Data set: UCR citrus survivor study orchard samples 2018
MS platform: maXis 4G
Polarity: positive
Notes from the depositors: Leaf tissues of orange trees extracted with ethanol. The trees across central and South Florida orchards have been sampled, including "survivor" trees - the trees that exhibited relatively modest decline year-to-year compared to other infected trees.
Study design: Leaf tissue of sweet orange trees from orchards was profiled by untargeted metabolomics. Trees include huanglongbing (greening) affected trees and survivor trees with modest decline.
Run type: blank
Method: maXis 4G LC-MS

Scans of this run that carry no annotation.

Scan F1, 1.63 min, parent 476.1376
371.1067(78); 362.1013(17); 269.0790(220); 266.0708(21); 252.0740(93); 251.0689(1000); 246.1230(26); 245.1182(84); 230.0890(57); 229.0865(323)

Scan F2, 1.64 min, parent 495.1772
285.1086(20); 283.0940(23); 269.0786(93); 268.1024(69); 267.0999(317); 267.0459(23); 266.0871(168); 265.0841(1000); 252.0738(35); 251.0683(297)

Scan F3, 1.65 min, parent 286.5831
276.0870(77); 275.0752(1000); 274.9993(68); 266.0738(504); 265.0597(64); 248.0999(57); 248.0587(252); 229.0865(620); 214.0613(87); 165.0683(73)

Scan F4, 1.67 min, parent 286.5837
276.0758(223); 275.0746(764); 274.0818(217); 268.1119(120); 266.0696(764); 244.1021(126); 230.0870(135); 229.0865(1000); 152.0614(164); 115.0291(141)

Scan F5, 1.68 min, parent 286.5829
285.0381(306); 280.0825(138); 275.0751(1000); 266.0677(946); 257.0626(239); 248.0582(259); 229.0843(892); 175.0367(168); 165.0695(165); 134.0178(138)

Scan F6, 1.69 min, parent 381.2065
379.1179(215); 371.1050(1000); 362.0967(599); 314.1439(435); 313.1421(882); 297.1100(197); 267.0766(174); 266.0669(407); 257.0752(435); 229.0841(238)

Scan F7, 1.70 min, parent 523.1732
405.1213(181); 390.0740(122); 371.1038(159); 358.1540(116); 299.0909(172); 282.0864(135); 281.0807(720); 267.0996(315); 266.0917(213); 265.0843(1000)

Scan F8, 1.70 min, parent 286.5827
285.0433(168); 275.0772(1000); 266.0713(755); 257.0650(166); 229.0874(576); 213.0545(121); 187.0416(124); 176.0457(128); 175.0379(210); 159.0529(175)

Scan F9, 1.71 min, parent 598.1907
485.1456(332); 405.1238(341); 379.1198(292); 378.1109(886); 370.1112(672); 369.1108(341); 345.2391(1000); 243.1761(432); 242.9785(306); 175.0396(363)

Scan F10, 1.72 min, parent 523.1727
521.1351(101); 411.1349(135); 371.1039(239); 315.1083(106); 299.0805(124); 282.0850(108); 281.0805(591); 267.1027(320); 266.0863(137); 265.0852(1000)

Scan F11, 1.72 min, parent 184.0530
182.0434(378); 178.0592(611); 170.0399(591); 161.0366(1000); 152.0317(741); 143.0241(347); 141.9569(647); 123.0819(425); 113.9624(596); 97.9685(477)

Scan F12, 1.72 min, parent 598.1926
485.6520(295); 379.1172(1000); 378.1142(414); 369.1111(586); 345.2401(586); 303.0592(436); 265.0789(295); 243.1701(590); 228.0830(383); 141.0248(313)

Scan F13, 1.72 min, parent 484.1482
379.0999(56); 260.0972(58); 259.0964(1000); 253.0732(146); 252.0675(101); 251.0720(92); 243.1010(110); 229.0852(260); 229.0518(89); 227.0681(55)

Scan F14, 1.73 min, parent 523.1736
521.1271(74); 387.1121(58); 371.1048(87); 282.0803(107); 281.0794(376); 268.1125(62); 267.1003(189); 266.0925(95); 265.0842(1000); 163.1448(57)

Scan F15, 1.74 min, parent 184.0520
179.0465(382); 170.0403(1000); 161.0369(747); 159.9667(564); 155.0849(254); 152.0289(418); 141.9457(218); 128.0611(196); 113.9663(411); 97.9682(246)

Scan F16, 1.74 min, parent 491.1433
395.1139(66); 267.1010(209); 266.0865(109); 265.0841(1000); 260.0998(194); 259.0970(180); 251.0694(156); 245.1153(125); 243.1028(72); 229.0825(143)

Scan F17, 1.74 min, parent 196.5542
193.0546(170); 182.0522(168); 179.0459(224); 170.0405(1000); 169.0657(105); 161.0360(907); 155.0869(186); 152.0304(638); 143.0237(217); 134.0196(298)

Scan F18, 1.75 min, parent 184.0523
182.0519(791); 179.0488(538); 170.0423(906); 161.0349(989); 159.9675(884); 152.0288(368); 141.9595(1000); 131.9741(350); 113.9621(509); 97.9685(451)

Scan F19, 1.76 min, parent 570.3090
346.2462(166); 345.2415(1000); 327.1622(67); 261.1860(57); 243.1720(409); 183.0982(70); 163.1496(47); 143.0674(67); 125.0578(205); 81.0308(221)

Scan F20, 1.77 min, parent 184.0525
170.0446(776); 161.0364(1000); 159.9701(280); 156.1368(206); 152.0327(347); 148.9231(238); 141.9570(542); 134.0205(309); 131.9758(206); 113.9622(192)

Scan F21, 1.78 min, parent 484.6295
379.0957(48); 370.0891(48); 260.1017(140); 259.0954(1000); 252.0708(57); 243.1013(181); 229.0860(194); 229.0472(47); 227.0697(60); 189.0544(53)

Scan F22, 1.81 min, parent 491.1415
386.1039(47); 285.1126(33); 267.0974(137); 266.0845(110); 265.0845(1000); 260.1000(107); 259.0981(92); 251.0712(145); 245.1146(69); 229.0878(72)

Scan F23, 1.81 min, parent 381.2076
381.2023(116); 371.1042(438); 362.1060(113); 313.1430(1000); 275.0737(262); 267.0324(137); 266.0697(266); 257.0777(144); 217.0523(130); 175.0405(155)

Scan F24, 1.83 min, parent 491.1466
267.0991(168); 266.0861(106); 265.0844(1000); 261.1025(57); 260.1013(75); 259.0974(88); 251.0688(145); 245.1183(67); 243.1018(68); 229.0890(75)

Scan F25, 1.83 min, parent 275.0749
275.0758(546); 266.0671(652); 265.0571(185); 264.0743(198); 229.0847(1000); 219.0730(225); 217.0525(172); 189.0672(189); 158.9219(181); 157.0623(176)

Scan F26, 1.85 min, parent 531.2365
303.2248(234); 303.0079(180); 293.0977(219); 259.0970(1000); 229.0528(191); 227.0649(230); 209.0817(273); 204.1834(207); 159.0292(207); 105.0694(188)

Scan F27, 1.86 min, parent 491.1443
285.1094(51); 267.0999(213); 266.0868(165); 265.0842(1000); 260.1002(99); 259.0972(73); 251.0665(126); 245.1196(68); 243.1025(53); 229.0883(61)

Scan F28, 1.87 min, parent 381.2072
371.1042(1000); 362.0982(96); 314.1520(96); 313.1432(456); 276.0780(114); 269.0786(137); 266.0710(119); 257.0733(263); 251.0676(109); 211.0720(94)

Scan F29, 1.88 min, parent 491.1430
386.1071(85); 267.0990(183); 266.0875(110); 265.0843(1000); 260.1017(92); 259.0945(65); 251.0685(200); 245.1187(90); 243.1010(44); 229.0878(53)

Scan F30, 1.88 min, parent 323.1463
323.1476(300); 299.0920(105); 297.1113(134); 285.1125(90); 282.0803(267); 281.0783(1000); 241.0483(113); 227.0730(84); 215.0742(79); 213.0529(116)

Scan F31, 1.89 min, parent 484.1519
370.1085(67); 260.0994(113); 259.0956(1000); 253.0748(143); 252.0756(173); 251.0704(251); 243.1030(150); 229.0866(315); 227.0694(77); 217.0487(128)

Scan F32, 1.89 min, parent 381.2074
372.1086(250); 371.1048(969); 314.1507(204); 313.1488(1000); 279.0790(134); 275.0761(264); 266.0643(156); 257.0801(325); 248.0564(193); 229.0868(242)

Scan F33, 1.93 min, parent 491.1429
267.0982(158); 266.0892(132); 265.0842(1000); 260.0999(90); 259.0953(137); 251.0665(132); 245.1156(120); 243.1011(51); 230.0911(47); 229.0862(53)

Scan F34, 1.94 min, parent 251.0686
251.0695(1000); 229.0985(44); 201.0118(25); 195.0659(24); 183.0610(24); 179.0372(29); 166.0892(27); 163.0388(35); 158.9360(30); 131.0074(29)

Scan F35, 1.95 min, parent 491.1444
386.1101(62); 267.1019(100); 266.0893(86); 265.0844(1000); 260.1010(126); 259.0961(77); 251.0677(151); 243.1031(75); 230.0895(53); 229.0871(106)

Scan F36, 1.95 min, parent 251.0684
251.0695(1000); 227.1326(37); 213.0553(22); 201.8621(24); 198.9313(26); 197.0839(26); 191.0307(32); 184.0052(30); 153.0242(24); 120.0498(23)

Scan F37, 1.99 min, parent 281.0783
281.0801(1000); 272.0732(108); 260.0659(50); 258.0839(116); 212.0603(55); 209.0915(50); 183.1742(67); 164.1528(47); 158.9994(59); 149.0609(46)

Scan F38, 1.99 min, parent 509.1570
300.0915(76); 299.0906(225); 283.0868(38); 282.0845(149); 281.0793(1000); 269.0793(91); 267.0930(35); 265.0832(181); 252.0714(120); 251.0681(350)

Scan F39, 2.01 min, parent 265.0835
265.0851(1000); 245.0698(68); 222.0593(78); 219.0790(82); 195.0565(89); 192.1365(74); 159.0318(101); 155.0869(101); 152.0320(71); 140.9875(84)

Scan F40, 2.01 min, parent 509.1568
299.0899(141); 283.0866(23); 282.0814(168); 281.0790(1000); 269.0796(81); 267.0971(38); 265.0842(147); 258.0756(21); 252.0702(76); 251.0684(416)

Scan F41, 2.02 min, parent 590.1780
476.1439(182); 371.1028(233); 349.1414(573); 346.2463(269); 345.2412(1000); 266.0710(306); 265.0876(255); 243.1721(366); 125.0546(171); 81.0307(117)

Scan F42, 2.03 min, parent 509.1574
299.0870(162); 282.0833(112); 281.0777(1000); 280.1319(47); 269.0774(79); 267.0956(51); 266.0891(28); 265.0834(161); 252.0688(94); 251.0688(450)

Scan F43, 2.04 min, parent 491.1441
386.1037(34); 267.0981(109); 266.0858(85); 265.0838(1000); 260.1011(107); 259.0949(78); 251.0695(149); 245.1249(32); 243.1011(87); 229.0875(62)

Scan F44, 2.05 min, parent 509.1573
300.0916(43); 299.0887(169); 282.0822(157); 281.0788(1000); 280.1319(30); 269.0790(95); 267.0982(44); 265.0821(183); 252.0717(67); 251.0684(374)

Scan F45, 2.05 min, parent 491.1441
386.1068(77); 283.0963(36); 267.1007(199); 266.0875(64); 265.0831(1000); 260.0991(113); 259.0953(123); 251.0656(149); 243.0964(45); 229.0904(52)

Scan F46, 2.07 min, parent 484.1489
379.0946(73); 369.1103(91); 259.0965(1000); 252.0724(270); 251.0694(94); 243.1012(83); 229.0852(219); 229.0512(122); 205.0493(76); 201.0557(60)

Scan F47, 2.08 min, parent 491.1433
386.1125(56); 267.0985(154); 266.0875(109); 265.0838(1000); 260.1008(108); 259.0988(121); 251.0699(144); 245.1217(53); 243.1049(41); 229.0853(63)

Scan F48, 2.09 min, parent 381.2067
372.1050(143); 371.1031(1000); 362.1001(202); 314.1452(145); 313.1447(647); 267.0337(189); 266.0643(126); 257.0749(168); 253.0244(118); 251.0767(176)

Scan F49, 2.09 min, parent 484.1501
369.1047(94); 260.1033(153); 259.0968(1000); 253.0768(126); 252.0750(136); 251.0702(85); 243.1012(154); 229.0870(335); 229.0533(90); 227.0714(94)

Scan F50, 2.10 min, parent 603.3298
386.1039(137); 349.1402(568); 346.2426(262); 345.2390(1000); 281.0786(148); 243.1728(226); 213.0576(62); 183.0999(92); 125.0539(126); 81.0318(251)

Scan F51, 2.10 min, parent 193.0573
193.0599(127); 179.0448(551); 170.0407(585); 165.1326(144); 161.0351(363); 152.0302(1000); 135.0432(205); 134.0184(267); 115.0307(140); 81.0712(223)

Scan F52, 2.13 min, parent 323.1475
323.1474(556); 314.0902(231); 299.0921(323); 297.1153(135); 282.0853(244); 281.0783(1000); 255.0670(139); 239.0648(262); 226.0601(128); 175.0402(102)

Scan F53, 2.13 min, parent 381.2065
372.1061(433); 371.1112(1000); 362.0982(385); 314.1459(245); 313.1422(514); 266.0662(218); 257.0771(489); 229.0896(503); 229.0631(212); 217.0221(255)

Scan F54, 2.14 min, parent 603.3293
386.1059(134); 349.1429(634); 346.2453(320); 345.2403(1000); 281.0772(130); 243.1716(380); 183.0993(123); 163.1456(113); 125.0571(373); 81.0307(328)

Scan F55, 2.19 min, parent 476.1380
380.1127(29); 372.1042(20); 371.1054(74); 269.0788(244); 252.0723(78); 251.0680(1000); 245.1163(47); 230.0886(42); 229.0865(290); 175.0353(16)

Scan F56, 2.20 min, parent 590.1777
476.1374(228); 371.1057(247); 349.1403(1000); 346.2404(235); 345.2392(975); 266.0663(243); 265.0818(251); 243.1725(457); 229.0834(244); 125.0570(294)

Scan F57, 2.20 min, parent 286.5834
275.0736(1000); 274.0814(143); 266.0681(658); 257.0632(393); 229.0865(869); 187.0720(117); 179.0525(107); 175.0406(209); 155.0857(135); 131.0749(115)

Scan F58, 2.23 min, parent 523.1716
521.1253(73); 371.1052(118); 299.0911(144); 283.0916(58); 281.0795(629); 267.0994(434); 266.0887(211); 265.0854(1000); 229.0834(69); 175.0440(60)

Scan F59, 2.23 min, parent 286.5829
275.0753(1000); 266.7628(77); 266.0706(481); 265.0448(95); 248.0584(92); 229.0840(473); 197.0742(74); 155.0802(69); 152.0589(68); 152.0270(71)

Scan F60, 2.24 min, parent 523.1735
411.1335(49); 405.1257(64); 311.0608(47); 299.0861(108); 281.0801(460); 267.0980(158); 266.0872(189); 265.0836(1000); 203.1798(72); 163.1503(86)

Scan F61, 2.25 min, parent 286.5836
275.0761(1000); 266.0701(794); 257.0737(175); 256.0644(156); 230.0937(187); 229.0843(794); 190.0237(199); 187.0413(163); 181.1138(193); 175.0395(203)

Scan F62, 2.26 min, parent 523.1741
521.1429(124); 299.0923(232); 282.0822(183); 281.0769(554); 267.0975(188); 266.0892(245); 265.0833(1000); 229.0857(117); 189.0577(84); 107.0857(93)

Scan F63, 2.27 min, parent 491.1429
285.1054(31); 267.0989(123); 266.0860(127); 265.0842(1000); 260.0974(50); 259.0974(97); 251.0677(178); 245.1157(50); 229.0905(36); 229.0484(33)

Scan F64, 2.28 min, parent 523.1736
300.0901(53); 299.0898(75); 282.0824(125); 281.0784(529); 268.0993(71); 267.1006(199); 266.0910(93); 265.0843(1000); 203.1771(55); 175.0393(76)

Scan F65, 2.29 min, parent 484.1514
370.0840(57); 265.0818(68); 260.1012(216); 259.0967(1000); 253.0825(115); 252.0710(87); 251.0678(163); 243.1044(127); 229.0856(253); 229.0486(187)

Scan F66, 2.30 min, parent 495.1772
306.1234(16); 285.1123(33); 269.0863(25); 268.1017(70); 267.1001(288); 266.0868(121); 265.0835(1000); 252.0701(45); 251.0678(292); 213.0509(14)

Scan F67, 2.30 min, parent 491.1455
386.1071(81); 269.0762(56); 267.1017(107); 266.0852(207); 265.0832(1000); 260.1009(171); 259.0971(117); 251.0684(154); 243.1031(120); 229.0862(60)

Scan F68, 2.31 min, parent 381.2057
371.1037(1000); 362.0988(317); 313.1427(443); 266.0681(281); 259.0905(126); 257.0765(201); 229.0863(304); 213.0546(114); 211.0723(146); 185.0580(126)

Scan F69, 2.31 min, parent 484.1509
379.1175(97); 371.1028(84); 260.0986(231); 259.0955(1000); 253.0733(120); 252.0695(113); 251.0675(117); 229.0853(215); 229.0505(172); 189.0558(98)

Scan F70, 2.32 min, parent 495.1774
371.1010(28); 285.1104(29); 269.0788(28); 268.1017(62); 267.0984(401); 266.0886(227); 265.0842(1000); 252.0745(53); 251.0673(266); 229.0879(18)

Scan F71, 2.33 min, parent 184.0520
182.0524(336); 179.0443(315); 177.9779(196); 170.0396(801); 161.0338(836); 159.9689(696); 155.0546(286); 141.9570(1000); 97.9680(256); 84.9609(188)

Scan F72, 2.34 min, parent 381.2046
381.2088(207); 372.1013(133); 371.1050(1000); 362.0938(193); 313.1447(683); 271.0916(272); 266.0693(680); 257.0635(258); 248.0590(271); 229.0859(209)

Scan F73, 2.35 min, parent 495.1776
380.1087(29); 285.1067(46); 283.0974(15); 269.0804(47); 268.1030(68); 267.1001(362); 266.0871(168); 265.0846(1000); 252.0728(24); 251.0663(202)

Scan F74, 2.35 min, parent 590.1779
371.1002(265); 349.1435(585); 346.2452(189); 345.2397(1000); 266.0704(166); 265.0837(345); 257.0626(159); 243.1715(465); 125.0568(303); 81.0305(187)

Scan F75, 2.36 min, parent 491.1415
281.0880(51); 267.0990(240); 266.0865(164); 265.0846(1000); 260.1022(108); 259.0999(56); 251.0687(166); 243.0994(86); 230.0985(43); 229.0835(66)

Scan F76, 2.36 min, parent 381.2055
379.2151(93); 372.1124(106); 371.1022(1000); 362.0972(152); 313.1435(482); 271.0974(159); 266.0720(144); 257.0480(86); 229.0858(144); 213.0517(114)

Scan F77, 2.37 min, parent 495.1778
285.1104(44); 270.0816(15); 269.0781(38); 268.1002(40); 267.0992(353); 266.0888(171); 265.0844(1000); 252.0724(26); 251.0688(277); 213.0549(13)

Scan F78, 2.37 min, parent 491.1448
386.1147(84); 267.1008(87); 266.0883(81); 265.0833(1000); 260.0987(104); 259.0961(166); 251.0707(150); 245.1200(96); 243.1031(55); 229.0845(81)

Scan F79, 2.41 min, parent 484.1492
379.0899(96); 378.1076(99); 260.0979(220); 259.0963(1000); 253.0756(184); 252.0699(146); 251.0655(112); 229.0869(431); 229.0480(171); 205.0494(96)

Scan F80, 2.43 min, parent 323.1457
323.1462(597); 321.1472(72); 300.1012(91); 299.0899(186); 290.0790(103); 282.0815(278); 281.0803(1000); 272.0766(79); 241.0484(90); 239.0742(119)

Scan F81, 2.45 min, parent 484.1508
379.1182(117); 370.0820(80); 369.1063(114); 260.1029(127); 259.0959(1000); 252.0699(191); 251.0662(69); 243.1034(76); 229.0884(152); 229.0502(114)

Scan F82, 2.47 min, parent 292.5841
289.0920(30); 286.0748(23); 282.0872(23); 281.0814(28); 270.0854(32); 269.0795(206); 266.0839(26); 253.0708(25); 252.0722(120); 251.0698(1000)

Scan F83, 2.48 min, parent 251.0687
251.0701(1000); 246.0709(30); 232.9262(42); 229.0938(28); 169.1423(29); 164.9881(37); 143.0370(26); 134.0615(26); 120.0820(39); 105.0676(32)

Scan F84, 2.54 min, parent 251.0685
251.0690(1000); 220.0903(31); 213.0228(25); 204.0601(28); 202.0588(27); 183.0688(36); 177.0055(37); 164.9831(28); 133.0394(29); 120.0822(31)

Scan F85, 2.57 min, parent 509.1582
393.1138(27); 299.0920(193); 283.0823(35); 282.0829(249); 281.0791(1000); 269.0782(70); 266.0894(61); 265.0836(225); 252.0708(123); 251.0682(500)

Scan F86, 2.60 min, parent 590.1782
476.1383(376); 371.1047(288); 350.1463(206); 349.1422(619); 346.2436(159); 345.2390(1000); 265.0833(370); 243.1727(416); 125.0583(169); 81.0311(161)

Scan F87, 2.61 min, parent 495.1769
380.1216(33); 285.1108(38); 283.0925(31); 269.0762(50); 268.1049(59); 267.0999(317); 266.0889(161); 265.0839(1000); 252.0680(21); 251.0694(296)

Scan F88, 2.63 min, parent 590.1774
476.1380(324); 380.1126(291); 371.1035(414); 349.1395(647); 345.2413(1000); 266.0715(232); 265.0819(271); 243.1734(285); 125.0572(216); 81.0308(210)

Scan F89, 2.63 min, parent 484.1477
273.0778(112); 259.0974(1000); 253.0794(113); 252.0725(115); 251.0664(136); 243.1024(140); 229.0853(228); 229.0513(143); 227.0655(130); 189.0553(107)

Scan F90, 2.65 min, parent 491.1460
386.1064(39); 267.1000(141); 266.0894(100); 265.0842(1000); 260.1023(120); 259.1001(109); 251.0683(128); 245.1154(57); 243.1000(83); 229.0850(76)

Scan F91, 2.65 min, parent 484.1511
369.1133(83); 260.1015(137); 259.0978(1000); 253.0751(186); 252.0695(205); 251.0693(84); 243.1005(153); 229.0866(215); 205.0474(120); 189.0543(115)

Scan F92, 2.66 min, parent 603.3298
491.1392(198); 386.1059(183); 349.1430(431); 346.2415(326); 345.2419(1000); 244.1749(131); 243.1731(389); 213.0563(114); 125.0576(231); 81.0309(302)

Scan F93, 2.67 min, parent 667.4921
350.1391(57); 349.1404(172); 346.2447(268); 345.2401(1000); 281.0741(57); 244.1759(62); 243.1723(325); 163.1510(75); 125.0579(233); 81.0322(159)

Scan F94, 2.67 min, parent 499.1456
386.6509(128); 268.1041(456); 267.1028(199); 261.1875(128); 259.0978(1000); 253.0718(134); 251.0647(172); 245.1202(172); 229.0868(389); 229.0488(125)

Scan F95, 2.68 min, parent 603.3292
491.1453(151); 386.1102(168); 349.1418(415); 346.2457(285); 345.2422(1000); 281.0801(129); 272.0733(81); 243.1725(292); 125.0580(238); 81.0311(239)

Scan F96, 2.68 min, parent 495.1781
387.1271(23); 380.1113(14); 285.1090(67); 269.0821(70); 268.1014(51); 267.1002(328); 266.0864(108); 265.0836(1000); 252.0705(31); 251.0675(301)

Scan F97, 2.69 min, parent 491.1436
386.1085(93); 281.0701(95); 267.0995(236); 266.0853(117); 265.0847(1000); 261.0997(70); 260.0997(196); 259.0981(87); 251.0702(160); 229.0855(82)

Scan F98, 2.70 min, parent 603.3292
492.1495(68); 491.1415(79); 386.1088(141); 377.1155(84); 349.1410(347); 346.2423(164); 345.2403(1000); 243.1712(288); 125.0565(263); 81.0312(123)

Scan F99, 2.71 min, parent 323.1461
323.1460(534); 299.0890(339); 297.1119(133); 282.0851(156); 281.0795(1000); 271.1006(83); 255.0679(77); 241.0502(109); 239.0693(157); 155.0806(85)

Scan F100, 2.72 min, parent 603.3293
386.1102(114); 349.1387(261); 346.2408(310); 345.2420(1000); 327.1625(88); 281.0801(165); 244.1772(170); 243.1734(306); 125.0569(271); 81.0305(95)

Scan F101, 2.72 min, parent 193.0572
185.0580(169); 179.0463(232); 178.0567(192); 170.0398(1000); 161.0365(678); 152.0307(215); 135.0446(226); 133.0377(254); 109.0657(107); 91.0524(110)

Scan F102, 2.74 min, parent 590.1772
477.1383(160); 476.1348(406); 371.1042(346); 349.1397(538); 346.2397(222); 345.2399(1000); 266.0692(164); 265.0848(330); 243.1716(492); 81.0306(225)

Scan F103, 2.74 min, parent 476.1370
380.1095(28); 371.1053(54); 269.0778(168); 257.0648(21); 252.0707(82); 251.0679(1000); 245.1197(55); 230.0883(26); 229.0848(196); 189.0528(33)

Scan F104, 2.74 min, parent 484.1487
379.1202(74); 369.1074(91); 266.0700(105); 260.1011(147); 259.0959(1000); 252.0725(97); 243.1001(116); 229.0854(124); 229.0496(119); 189.0547(89)

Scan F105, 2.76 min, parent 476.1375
380.1142(31); 371.1057(141); 269.0792(226); 266.0724(31); 257.0655(25); 252.0712(150); 251.0683(1000); 245.1168(86); 230.0936(47); 229.0863(141)

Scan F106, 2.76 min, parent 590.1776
476.1361(297); 371.1066(608); 350.1337(225); 349.1436(1000); 346.2422(438); 345.2414(701); 265.0834(438); 243.1712(423); 125.0549(276); 81.0302(406)

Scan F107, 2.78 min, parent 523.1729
521.1407(72); 371.0990(62); 299.0890(164); 282.0858(94); 281.0812(645); 267.0974(375); 266.0856(97); 265.0835(1000); 259.0954(65); 229.0880(79)

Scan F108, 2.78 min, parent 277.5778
275.0750(1000); 274.0876(275); 273.0121(142); 266.0690(562); 259.1031(248); 257.0654(360); 229.0884(158); 213.0525(229); 186.0644(166); 170.0392(199)

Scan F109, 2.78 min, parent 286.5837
275.0759(896); 266.0681(644); 257.0652(335); 230.0818(109); 229.0872(1000); 213.0535(124); 187.0824(107); 173.0609(102); 140.9711(107); 90.9752(113)

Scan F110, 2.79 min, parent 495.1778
285.1098(43); 283.0939(14); 269.0760(47); 268.1025(42); 267.0979(245); 267.0352(24); 266.0878(173); 265.0840(1000); 252.0723(35); 251.0690(222)

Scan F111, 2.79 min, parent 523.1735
521.1279(57); 420.1447(66); 299.0939(61); 282.0805(137); 281.0787(302); 267.1020(176); 266.0861(123); 265.0843(1000); 229.0861(80); 229.0530(71)

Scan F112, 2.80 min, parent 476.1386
371.1022(100); 275.0760(20); 269.0794(233); 266.0701(38); 252.0711(75); 251.0684(1000); 246.1207(24); 245.1159(56); 230.0925(38); 229.0870(231)

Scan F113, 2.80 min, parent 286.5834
283.0875(236); 275.0724(375); 266.0703(1000); 248.0648(126); 229.0867(411); 213.0569(126); 187.0765(88); 176.0103(81); 175.0395(174); 173.0621(93)

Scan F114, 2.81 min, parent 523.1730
405.1192(74); 380.1064(93); 371.1028(88); 299.0867(109); 282.0862(130); 281.0797(477); 267.1012(294); 266.0866(179); 265.0847(1000); 259.0974(78)

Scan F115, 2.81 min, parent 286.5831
275.0778(980); 267.0338(247); 266.0703(1000); 257.0653(487); 248.0612(242); 229.0845(967); 216.0004(106); 170.0413(106); 169.1239(101); 161.0293(121)

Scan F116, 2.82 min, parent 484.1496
379.1236(64); 370.1146(56); 260.0994(86); 259.0961(1000); 253.0754(110); 252.0746(66); 251.0718(84); 243.1008(84); 229.0851(193); 229.0502(180)

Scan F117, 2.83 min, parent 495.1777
379.1120(24); 371.1018(18); 285.1154(55); 269.0797(27); 268.1051(30); 267.0999(348); 266.0855(129); 265.0839(1000); 252.0710(42); 251.0674(293)

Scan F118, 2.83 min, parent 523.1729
521.1397(112); 420.1285(80); 299.0885(89); 283.0894(81); 281.0761(722); 267.1003(421); 266.0779(124); 265.0835(1000); 259.0966(119); 229.0907(72)
